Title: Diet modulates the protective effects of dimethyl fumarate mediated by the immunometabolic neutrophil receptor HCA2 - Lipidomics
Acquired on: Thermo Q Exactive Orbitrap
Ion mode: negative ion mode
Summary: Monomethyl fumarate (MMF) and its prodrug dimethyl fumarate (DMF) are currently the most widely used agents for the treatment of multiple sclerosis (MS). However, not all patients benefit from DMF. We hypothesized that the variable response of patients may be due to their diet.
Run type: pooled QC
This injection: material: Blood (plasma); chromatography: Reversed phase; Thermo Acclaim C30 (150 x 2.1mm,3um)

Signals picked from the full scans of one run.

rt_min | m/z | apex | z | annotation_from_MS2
15.12 | 831.662 | 3.5e7 | 1 |
15.12 | 754.577 | 1.8e6 | 1 | C43H81NO7P-
15.16 | 780.592 | 8.1e6 | 1 | C45H84NO7P [M-H]-
15.16 | 899.649 | 5.5e6 | 1 |
15.16 | 771.639 | 5.2e6 | 1 |
15.16 | 967.636 | 2.5e6 | 1 |
15.16 | 1035.623 | 1.4e6 | 1 |
15.16 | 848.580 | 1.3e6 | 1 | C46H84NNaO9P-
15.16 | 830.674 | 9.5e5 | - |
15.16 | 1103.610 | 8.5e5 | 1 |
15.27 | 854.674 | 3.0e7 | 1 | C49H92NO10-
15.27 | 808.669 | 1.3e7 | 1 | C48H91NO8 [M-H]-
15.27 | 844.645 | 4.0e6 | - |
15.27 | 922.662 | 3.7e6 | 1 |
15.27 | 871.663 | 2.1e6 | 1 |
15.27 | 690.605 | 2.0e6 | 1 |
15.27 | 846.649 | 1.3e6 | - |
15.27 | 644.600 | 1.3e6 | 1 |
15.27 | 898.700 | 1.2e6 | - |
15.31 | 527.447 | 2.2e6 | 1 |
15.44 | 756.593 | 3.6e6 | 1 | C43H84NO7P [M-H]-
15.44 | 818.631 | 2.4e6 | 1 |
15.44 | 896.646 | 2.1e6 | 1 |
15.44 | 845.648 | 2.0e6 | - |
15.48 | 828.660 | 1.6e7 | 1 |
15.48 | 782.653 | 8.8e6 | 1 | C46H88NO8-
15.54 | 858.681 | 5.7e6 | 1 |
15.59 | 925.666 | 2.1e6 | 1 |
15.59 | 993.653 | 1.1e6 | 1 |
15.67 | 527.448 | 3.9e7 | 1 |
15.70 | 1496.923 | 1.0e6 | 1 |
15.77 | 664.627 | 2.1e6 | 1 |
15.77 | 710.633 | 1.7e6 | 1 | C43H84NO6-
15.80 | 871.696 | 1.1e6 | 1 |
15.95 | 638.612 | 3.7e6 | 1 |
15.95 | 684.617 | 2.9e6 | 1 | C41H82NO6-
15.99 | 844.690 | 1.5e6 | - |
15.99 | 890.696 | 9.8e5 | 1 |
16.04 | 845.678 | 2.1e7 | 1 | SM 41:1;O2, C46H93N2O6P [M+HCOO]-
16.04 | 913.666 | 4.0e6 | 1 |
16.04 | 785.655 | 2.8e6 | 1 |
16.04 | 981.653 | 2.0e6 | 1 |
16.04 | 1049.641 | 1.4e6 | 1 |
16.04 | 1117.628 | 9.8e5 | 1 |
16.22 | 808.626 | 1.2e6 | 1 |
16.27 | 842.677 | 7.3e6 | 1 | C48H92NO10-
16.27 | 796.671 | 3.4e6 | 1 | C47H90NO8-
16.27 | 910.664 | 1.0e6 | 1 |
16.27 | 832.653 | 9.0e5 | 1 |
16.30 | 874.703 | 1.2e6 | 1 |
16.30 | 828.698 | 8.6e5 | 1 |
16.54 | 692.622 | 1.2e7 | 1 | C43H82NO5-
16.54 | 646.616 | 6.5e6 | 1 | C42H80NO3-
16.54 | 682.593 | 3.1e6 | 1 |
16.54 | 709.612 | 3.0e6 | 1 |
16.58 | 758.609 | 1.8e6 | 1 |
16.73 | 666.605 | 8.6e6 | 1 |
16.73 | 620.599 | 4.5e6 | 1 | C40H78NO3-
16.73 | 652.626 | 3.3e6 | 1 | C41H82NO4-
16.73 | 698.631 | 2.7e6 | 1 | C42H84NO6-
16.73 | 656.576 | 1.1e6 | 1 |
16.73 | 808.624 | 1.0e6 | 1 |
16.78 | 859.692 | 4.7e7 | 1 |
16.78 | 927.680 | 9.1e6 | 1 | C49H97N2NaO10P-
16.78 | 799.670 | 5.4e6 | 1 |
16.78 | 995.667 | 3.7e6 | 1 |
16.78 | 1063.654 | 2.3e6 | 1 |
16.78 | 1131.641 | 1.7e6 | 1 |
16.78 | 1199.629 | 1.1e6 | 1 |
16.92 | 856.690 | 1.8e7 | 1 |
16.92 | 810.684 | 7.4e6 | 1 |
16.92 | 924.678 | 2.6e6 | 1 |
16.92 | 846.661 | 2.1e6 | 1 |
16.92 | 873.678 | 1.5e6 | 1 |
17.01 | 694.637 | 1.5e6 | 1 |
17.01 | 692.622 | 9.8e5 | 1 |
17.01 | 648.632 | 9.0e5 | 1 |
17.17 | 668.624 | 1.2e6 | 1 |
17.29 | 745.617 | 7.6e6 | 1 |
17.37 | 666.643 | 4.5e6 | 1 |
17.37 | 712.648 | 3.8e6 | 1 | C43H86NO6-
17.37 | 702.619 | 1.3e6 | 1 |
17.41 | 680.622 | 4.9e6 | 1 |
17.41 | 634.617 | 2.7e6 | 1 | C41H81NO3 [M-H]-
17.41 | 670.594 | 1.4e6 | 1 |
17.41 | 697.613 | 1.4e6 | 1 |
17.49 | 873.712 | 9.8e5 | 1 |
17.80 | 682.640 | 9.2e5 | 1 |
18.02 | 694.637 | 1.5e7 | 1 | C43H84NO5-
18.02 | 648.632 | 8.0e6 | 1 |
18.02 | 684.609 | 3.9e6 | 1 |
18.02 | 711.628 | 3.3e6 | 1 |
18.36 | 696.655 | 1.8e6 | 1 |
18.43 | 794.626 | 1.7e6 | 1 |
18.52 | 708.655 | 9.3e5 | 1 |
18.52 | 988.779 | 8.9e5 | 1 |
19.60 | 588.899 | 1.2e6 | 1 |
19.60 | 520.911 | 9.4e5 | - |
20.59 | 588.898 | 9.6e5 | 1 |
20.95 | 588.898 | 9.2e5 | 1 |
20.95 | 520.910 | 8.4e5 | 1 |
21.76 | 588.899 | 9.7e5 | 1 |
36.70 | 656.886 | 1.5e6 | 1 |
36.70 | 724.874 | 1.4e6 | 1 |
36.70 | 792.861 | 1.2e6 | 1 |
36.77 | 588.898 | 1.7e6 | 1 |
36.77 | 520.910 | 1.4e6 | 1 |
